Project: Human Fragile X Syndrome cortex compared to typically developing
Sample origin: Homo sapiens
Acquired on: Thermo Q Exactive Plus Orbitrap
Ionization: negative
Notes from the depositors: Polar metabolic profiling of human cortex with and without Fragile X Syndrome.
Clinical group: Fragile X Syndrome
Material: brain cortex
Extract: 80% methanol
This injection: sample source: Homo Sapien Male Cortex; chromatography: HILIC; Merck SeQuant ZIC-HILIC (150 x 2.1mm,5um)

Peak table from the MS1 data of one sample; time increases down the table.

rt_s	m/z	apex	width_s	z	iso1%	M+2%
9	131.035	6.4e4	6	-	-	-
12	99.924	4.4e4	41	-	-	-
14	143.107	2.6e5	10	-	-	-
14	114.055	1.9e5	10	-	-	-
17	131.035	1.2e5	6	-	-	-
17	156.056	3.5e4	4	-	-	-
17	225.089	3.2e4	3	-	-	-
17	210.078	3.1e4	6	-	-	-
17	164.046	3.1e4	12	-	-	-
18	123.044	1.7e5	25	1	7	-
18	273.883	1.0e5	35	-	-	-
20	88.039	3.0e5	7	-	-	-
20	114.055	2.3e5	31	-	-	-
24	131.035	6.0e4	7	-	-	-
26	216.853	7.0e4	37	-	-	-
28	145.051	2.3e5	6	-	-	-
28	131.035	1.8e5	4	-	-	-
28	130.040	1.7e5	6	-	-	-
28	105.045	1.4e5	12	-	-	-
28	134.035	1.4e5	6	-	-	-
28	157.051	1.4e5	6	-	-	-
28	136.051	1.2e5	6	-	-	-
28	121.051	1.2e5	6	-	-	-
28	150.066	1.1e5	13	-	-	-
28	122.035	1.0e5	6	-	-	-
28	147.067	9.9e4	6	-	-	-
28	133.051	9.8e4	6	-	-	-
28	186.078	8.3e4	6	-	-	-
28	198.078	8.0e4	6	-	-	-
28	146.071	7.7e4	6	-	-	-
28	177.077	6.8e4	4	-	-	-
28	172.062	6.7e4	6	-	-	-
28	149.046	5.8e4	6	-	-	-
28	187.062	5.6e4	6	-	-	-
28	160.051	4.9e4	6	-	-	-
28	173.046	4.9e4	6	-	-	-
28	213.089	4.8e4	7	-	-	-
28	158.046	4.0e4	6	-	-	-
28	184.062	3.7e4	6	-	-	-
28	156.056	3.3e4	6	-	-	-
30	88.039	3.0e5	7	-	-	-
30	90.008	2.1e5	15	-	-	-
30	92.024	1.2e5	7	-	-	-
30	162.066	8.6e4	7	-	-	-
30	81.044	7.8e4	7	-	-	-
30	93.008	7.6e4	7	-	-	-
30	175.062	7.4e4	4	-	-	-
30	108.055	4.3e4	19	-	-	-
31	192.911	8.0e4	45	-	-	-
34	88.039	2.8e5	4	-	-	-
34	112.984	1.1e5	29	-	-	-
34	164.115	6.1e4	69	-	-	-
36	128.034	2.8e5	12	1	7	-
36	136.050	6.1e4	10	-	-	-
36	138.066	4.4e4	6	-	-	-
36	116.034	2.9e4	6	-	-	-
37	107.035	3.1e5	7	-	-	-
37	121.051	8.5e4	9	-	-	-
37	85.028	5.9e4	97	-	-	-
43	143.107	2.7e5	22	-	-	-
43	116.070	1.7e5	18	-	-	-
43	145.051	1.4e5	19	-	-	-
43	157.051	1.1e5	12	-	-	-
43	121.051	1.1e5	9	-	-	-
43	172.062	5.8e4	9	-	-	-
43	133.040	4.3e4	12	-	-	-
43	212.093	3.6e4	15	-	-	-
43	119.024	3.0e4	10	-	-	-
43	133.059	3.0e4	12	-	-	-
43	119.060	3.0e4	12	-	-	-
45	112.984	9.5e4	29	-	-	-
46	136.050	6.5e4	6	-	-	-
46	96.055	3.3e4	16	-	-	-
47	121.028	2.8e5	26	-	-	-
47	110.974	3.6e4	45	-	-	-
47	123.019	3.1e4	16	-	-	-
49	88.039	2.9e5	6	-	-	-
50	131.035	5.9e4	4	-	-	-
52	139.006	3.3e4	39	-	-	-
53	114.055	2.0e5	12	-	-	-
55	134.046	5.6e4	69	-	-	-
56	131.035	6.5e4	6	-	-	-
58	123.044	1.7e5	12	-	-	-
61	88.039	3.3e5	13	-	-	-
62	114.055	2.1e5	9	-	-	-
64	143.107	2.5e5	7	-	-	-
64	115.075	2.4e5	35	-	-	-
64	131.035	6.7e4	9	-	-	-
64	162.959	3.6e4	35	-	-	-
64	118.050	3.0e4	19	-	-	-
64	146.035	3.0e4	13	-	-	-
65	122.035	9.2e4	9	-	-	-
65	107.024	6.3e4	13	-	-	-
65	134.071	4.1e4	6	-	-	-
65	152.046	3.2e4	16	-	-	-
69	116.070	1.7e5	50	-	-	-
71	121.051	1.1e5	12	-	-	-
71	131.035	9.7e4	6	-	-	-
71	136.050	8.7e4	22	-	-	-
71	160.051	4.3e4	16	-	-	-
71	228.931	3.3e4	48	-	-	-
71	213.089	3.0e4	15	-	-	-
75	121.028	2.6e5	16	-	-	-
77	188.939	4.5e4	63	-	-	-
78	114.018	4.7e4	45	-	-	-
78	125.034	4.2e4	25	-	-	-
78	162.959	3.5e4	7	-	-	-
78	135.055	3.0e4	9	-	-	-
80	91.029	1.6e5	36	-	-	-
80	122.035	7.7e4	20	-	-	-
80	124.050	7.1e4	23	-	-	-
80	81.044	7.1e4	25	-	-	-
80	110.035	6.1e4	9	-	-	-
80	175.062	5.9e4	19	-	-	-
80	149.046	5.2e4	10	-	-	-
80	189.077	5.0e4	10	-	-	-
80	138.066	4.2e4	25	-	-	-
80	95.024	3.9e4	9	-	-	-
80	177.077	3.8e4	9	-	-	-
80	202.073	3.6e4	10	-	-	-
80	116.024	3.5e4	7	-	-	-
80	108.055	3.4e4	15	-	-	-
80	111.055	3.3e4	23	-	-	-
81	90.008	1.8e5	109	-	-	-
81	121.040	9.9e4	50	-	-	-
81	107.024	7.2e4	10	-	-	-
81	172.062	4.7e4	7	-	-	-
81	96.055	3.7e4	16	-	-	-
81	187.062	3.3e4	10	-	-	-
81	146.035	3.2e4	9	-	-	-
82	146.071	5.6e4	16	-	-	-
84	463.265	1.5e5	8	2	52	-
84	822.542	8.4e4	13	-	-	-
84	450.257	6.2e4	9	2	55	-
84	449.751	4.7e4	9	-	-	-
84	778.515	4.6e4	9	-	-	-
84	123.901	3.7e4	23	-	-	-
84	380.761	8.3e4	9	-	-	-
84	474.259	7.1e4	9	2	68	-
84	661.440	3.1e4	9	1	42	-
84	461.250	3.0e4	9	2	50	-
85	392.761	3.5e5	10	-	-	-
85	760.514	3.0e5	9	1	38	14
85	838.561	2.7e5	13	1	65	26
85	810.530	2.7e5	12	1	50	-
85	883.536	1.9e5	10	1	54	-
85	863.566	1.6e5	17	1	55	-
85	814.561	1.3e5	12	-	-	-
85	404.761	1.2e5	7	2	41	-
85	816.577	1.0e5	13	1	46	-
85	833.521	9.6e4	10	-	-	-
85	804.531	8.4e4	13	-	-	-
85	809.519	8.3e4	13	-	-	-
85	861.550	8.2e4	13	1	51	-
85	98.396	8.0e4	9	-	-	-
85	807.504	7.8e4	10	-	-	-
85	462.257	7.4e4	9	2	54	-
85	909.552	6.9e4	9	1	58	-
85	489.278	6.5e4	8	-	-	-
85	747.519	6.0e4	9	-	-	-
85	92.839	5.6e4	9	-	-	-
85	774.531	4.6e4	7	-	-	-
85	914.640	4.3e4	9	-	-	-
85	881.520	4.3e4	9	-	-	-
85	882.525	4.1e4	6	-	-	-
85	381.337	3.9e4	13	-	-	-
85	875.613	3.4e4	7	-	-	-
85	535.331	3.2e4	16	1	33	-
86	379.753	1.4e5	8	2	68	-
86	493.336	6.9e4	15	1	35	-
86	405.769	6.9e4	10	2	46	-
86	603.381	3.1e4	16	-	-	-
87	812.546	1.6e5	10	1	50	-
87	879.607	1.5e5	17	-	-	-
87	418.777	1.4e5	10	2	53	-
87	886.608	1.4e5	13	1	50	-
87	87.618	1.3e5	12	-	-	-
87	862.610	7.6e4	17	1	58	-
87	449.249	6.8e4	10	-	-	-
87	589.867	6.3e4	9	-	-	-
87	98.738	6.0e4	12	-	-	-
87	823.545	6.0e4	9	-	-	-
87	87.729	5.7e4	10	-	-	-
87	900.625	4.7e4	12	-	-	-
87	367.231	4.2e4	12	-	-	-
87	100.515	3.9e4	12	-	-	-
87	381.263	3.8e4	10	-	-	-
87	251.059	3.7e4	13	-	-	-
87	913.583	3.7e4	6	-	-	-
87	408.286	3.5e4	16	-	-	-
87	403.753	3.5e4	4	-	-	-
87	415.753	3.3e4	7	-	-	-
87	98.849	3.3e4	10	-	-	-
87	451.806	3.3e4	10	2	63	-
87	87.616	3.0e4	7	-	-	-
87	561.380	1.2e5	15	-	-	-
87	406.777	8.6e4	10	2	44	-
87	493.294	6.2e4	22	-	-	-
87	383.353	6.1e4	12	1	29	-
87	353.216	5.9e4	19	-	-	-
